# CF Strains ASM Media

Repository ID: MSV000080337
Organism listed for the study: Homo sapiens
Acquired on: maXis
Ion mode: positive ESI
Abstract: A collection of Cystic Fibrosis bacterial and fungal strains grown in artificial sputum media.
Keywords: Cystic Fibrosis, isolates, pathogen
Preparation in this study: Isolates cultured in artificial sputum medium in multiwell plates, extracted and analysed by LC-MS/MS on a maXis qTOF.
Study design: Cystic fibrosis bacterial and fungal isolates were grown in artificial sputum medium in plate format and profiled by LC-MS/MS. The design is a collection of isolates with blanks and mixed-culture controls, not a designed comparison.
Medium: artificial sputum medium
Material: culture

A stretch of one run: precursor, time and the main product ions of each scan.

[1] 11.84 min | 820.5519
85.064=49
99.083=54
130.168=60
133.083=45
157.119=100
177.125=60
196.864=37
206.889=43
215.163=52
222.114=44
233.180=34
250.970=37
353.086=37
447.299=45
473.299=37
487.332=41
503.302=42
515.212=43
548.918=38
548.960=34
595.407=34
663.528=37
751.823=39
762.061=36
765.049=40
817.620=36
818.054=44
820.540=47

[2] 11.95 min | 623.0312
99.077=15
125.994=16
150.002=24
175.099=18
228.021=15
229.144=16
237.140=15
248.914=16
264.267=22
265.212=16
275.230=15
289.949=16
292.928=19
329.961=16
352.019=16
371.228=17
382.208=18
391.974=18
393.974=35
415.011=15
452.684=16
475.990=29
477.994=23
540.005=100
558.016=23
619.368=30
620.383=25
623.031=98

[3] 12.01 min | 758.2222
48.950=11
87.045=9
117.087=21
146.999=14
175.958=13
184.072=100
185.072=10
226.950=10
239.093=11
240.091=10
281.053=11
295.111=9
299.062=14
341.030=11
357.081=9
359.030=16
360.027=12
415.044=16
419.255=9
429.083=10
475.999=12
477.397=9
491.044=10
503.104=16
505.107=9
693.065=10
703.017=10
755.640=9

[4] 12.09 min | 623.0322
90.981=18
175.210=19
208.963=17
218.912=19
233.105=21
253.111=18
268.851=22
289.943=22
290.929=21
340.352=18
346.030=22
350.996=20
353.952=18
415.977=21
437.214=20
455.988=27
476.007=29
477.987=50
478.997=18
538.017=19
540.000=100
541.007=21
558.019=43
559.459=22
619.379=22
621.395=33
621.524=24
623.029=84

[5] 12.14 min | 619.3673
117.084=19
163.000=19
208.960=24
211.250=23
241.124=20
245.001=21
253.275=18
266.918=21
268.007=20
273.016=19
329.958=18
372.210=23
373.992=23
385.211=21
393.968=28
395.979=21
413.341=19
413.984=26
445.289=18
475.995=33
477.987=21
495.458=26
540.005=100
553.587=19
558.028=25
560.389=18
617.396=19
619.368=77

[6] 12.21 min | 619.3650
122.997=17
137.134=18
161.014=21
186.018=16
246.915=15
247.932=17
255.227=17
269.943=18
289.111=18
290.933=18
298.985=17
335.284=16
353.147=17
393.971=24
395.979=16
419.996=20
433.977=16
437.979=16
458.081=16
475.996=29
477.990=49
478.970=17
506.922=18
540.002=36
553.059=18
558.067=16
575.463=16
619.365=100

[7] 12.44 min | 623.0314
102.951=28
105.145=32
120.990=26
158.965=25
159.113=26
198.964=22
206.981=22
233.229=23
265.251=24
285.126=23
290.920=24
339.321=22
352.262=24
372.164=28
373.961=23
415.974=24
420.183=25
453.371=22
456.215=31
475.999=30
477.987=39
540.004=80
540.333=23
558.014=50
620.364=45
620.383=26
620.397=87
623.029=100

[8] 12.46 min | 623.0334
125.994=20
133.986=20
160.974=17
182.953=16
208.980=20
216.922=16
241.257=16
267.067=16
282.285=15
285.263=21
286.319=18
346.658=15
371.164=17
372.943=17
373.841=20
393.970=21
413.981=32
455.320=17
455.992=31
476.001=19
477.990=26
540.004=49
558.015=38
568.294=19
602.052=16
620.367=42
620.982=26
623.035=100

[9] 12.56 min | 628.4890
149.130=6
172.010=6
175.037=5
213.052=7
215.158=5
217.007=6
247.060=5
258.912=6
286.999=6
300.269=7
309.950=5
320.865=7
348.126=6
355.284=5
357.092=7
418.222=5
504.576=6
541.476=5
560.501=100
560.588=5
561.148=6
561.507=34
561.558=5
562.512=12
564.884=6
613.600=5
625.390=6
625.490=6

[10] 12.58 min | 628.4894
107.964=5
226.950=6
239.122=4
264.268=5
281.129=5
319.165=5
330.963=5
343.815=5
405.226=5
417.255=7
437.226=7
465.146=6
489.314=6
493.426=5
501.993=5
516.342=5
560.159=4
560.288=5
560.366=6
560.503=100
560.597=9
561.504=37
562.508=20
564.581=6
613.801=5
625.320=5
626.312=7
626.518=5

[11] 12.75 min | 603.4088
87.046=14
88.047=11
89.057=13
109.074=14
125.094=12
147.061=16
147.109=8
161.095=10
182.899=14
198.998=9
241.102=7
247.884=8
311.297=15
366.986=11
396.256=7
517.883=8
532.538=11
533.906=8
537.241=9
537.394=100
537.605=13
538.397=26
599.630=7
601.335=8
601.462=10
601.509=15
601.577=16
601.624=11

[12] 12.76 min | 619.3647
189.958=17
220.957=15
241.964=17
242.958=17
246.010=17
269.940=18
271.006=19
282.283=18
333.952=18
338.337=18
393.969=22
398.221=16
414.962=16
425.870=15
434.963=16
458.015=24
472.436=24
475.992=27
476.575=15
477.992=47
537.391=25
538.387=18
540.003=94
573.363=24
574.371=15
574.409=20
600.585=16
619.365=100

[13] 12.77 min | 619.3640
190.951=26
204.970=21
236.003=22
251.172=30
264.267=21
309.182=23
340.314=29
376.228=22
378.897=25
393.964=43
415.976=23
445.242=23
452.080=25
455.988=22
477.994=40
514.878=26
537.394=29
540.008=37
544.513=26
556.044=23
558.016=58
560.483=26
573.358=29
577.339=37
578.338=23
579.337=27
580.334=24
619.362=100

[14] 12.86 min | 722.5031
89.055=13
184.079=12
185.075=15
203.126=14
217.188=12
229.142=19
267.258=12
271.113=12
316.206=17
417.245=17
463.303=16
501.360=17
519.000=12
537.386=24
542.502=13
551.329=12
552.340=12
593.323=13
606.584=13
607.380=13
607.419=14
663.442=15
664.449=13
678.969=12
685.437=100
685.599=13
686.438=27
719.534=12

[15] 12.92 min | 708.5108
135.003=7
191.920=7
240.239=6
292.959=6
354.815=6
371.163=5
473.274=6
495.267=67
495.365=6
496.270=20
497.274=6
498.276=7
537.399=6
541.021=6
551.328=85
552.081=6
552.330=25
553.336=8
607.297=6
607.391=99
608.393=40
609.405=11
639.465=5
641.392=5
663.451=100
664.456=37
665.458=14
705.452=7

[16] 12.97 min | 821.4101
145.072=10
153.107=11
156.096=14
156.139=17
157.098=13
158.091=10
158.116=10
158.151=17
158.965=10
159.105=11
160.110=13
162.101=19
184.068=12
266.168=11
290.728=11
307.110=8
504.459=13
607.380=9
670.651=9
685.435=100
685.533=10
686.438=53
687.173=12
687.442=33
688.429=14
691.050=9
708.466=12
739.583=11

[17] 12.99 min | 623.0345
89.061=27
147.998=27
225.928=27
248.918=30
264.264=43
270.143=25
289.942=31
289.993=35
290.938=36
292.918=25
331.951=35
353.960=46
393.475=30
395.955=30
398.007=31
413.970=68
455.993=51
475.808=30
475.987=37
477.986=32
478.980=25
483.876=25
538.387=27
540.008=82
558.019=53
619.360=37
620.370=29
623.027=100

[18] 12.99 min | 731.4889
663.452=3
685.433=17
686.439=100
687.074=3
687.440=92
687.585=3
688.447=28
688.546=4
689.442=4

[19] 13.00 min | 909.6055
94.132=17
116.146=18
124.088=76
124.106=23
125.038=21
125.080=18
145.084=15
207.136=15
226.954=16
227.203=18
241.133=16
241.170=16
242.282=48
243.126=15
243.294=45
243.947=15
245.136=21
246.110=18
246.242=17
247.166=100
247.199=15
247.224=15
248.165=32
249.106=15
249.158=16
685.440=45
686.437=25
755.573=15

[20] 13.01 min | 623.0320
115.118=30
227.877=20
233.138=21
268.918=21
269.924=20
274.940=21
288.016=22
315.097=21
331.946=25
353.945=21
361.273=24
393.977=20
411.977=22
446.456=21
453.235=21
457.273=26
477.993=68
518.005=20
538.389=21
540.002=100
540.995=22
558.015=25
559.001=27
613.573=21
619.374=38
620.370=44
621.416=29
623.031=53

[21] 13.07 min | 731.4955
87.050=5
184.075=3
191.032=3
216.922=9
225.884=4
351.223=4
397.849=4
591.523=4
635.622=3
670.596=4
675.810=3
685.433=7
686.439=100
686.579=4
686.730=3
687.441=70
688.445=27
689.440=5
705.452=3

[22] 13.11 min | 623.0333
226.953=22
232.926=19
247.240=23
252.261=25
264.267=45
264.293=17
270.987=16
297.269=18
299.303=22
331.951=28
352.307=18
352.942=26
371.168=23
393.744=18
393.975=17
396.953=18
413.977=38
416.978=18
455.990=27
475.997=49
479.002=19
503.058=17
520.003=21
539.313=18
540.010=79
619.366=26
620.909=17
623.030=100

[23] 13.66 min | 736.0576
98.976=10
115.039=29
167.027=10
219.055=12
230.846=11
246.978=10
282.911=12
313.990=14
377.011=16
386.023=11
396.905=11
441.212=11
504.695=11
525.255=9
526.929=10
532.790=14
533.681=10
562.801=10
570.694=9
592.782=10
602.818=11
618.750=10
622.035=13
624.025=11
626.229=10
644.010=100
645.018=19
647.807=12

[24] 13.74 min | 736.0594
115.033=33
115.052=12
131.000=10
134.998=12
149.013=15
159.010=14
170.923=10
214.921=11
377.015=11
379.450=10
513.810=10
543.210=17
548.067=16
564.820=10
567.772=14
569.332=12
574.442=10
579.298=10
579.690=12
579.996=13
612.411=14
622.030=14
644.009=100
644.173=11
645.018=16
645.102=10
645.148=11
697.313=11

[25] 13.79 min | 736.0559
115.037=15
167.030=15
169.158=10
214.918=14
230.146=12
306.957=10
307.988=13
322.911=11
357.933=12
430.902=14
503.941=11
517.779=10
529.834=13
531.951=9
534.811=11
558.743=13
576.192=10
576.803=13
594.724=16
614.421=10
622.027=11
623.048=10
644.012=100
644.082=16
645.113=12
660.645=15
712.020=12
729.949=12
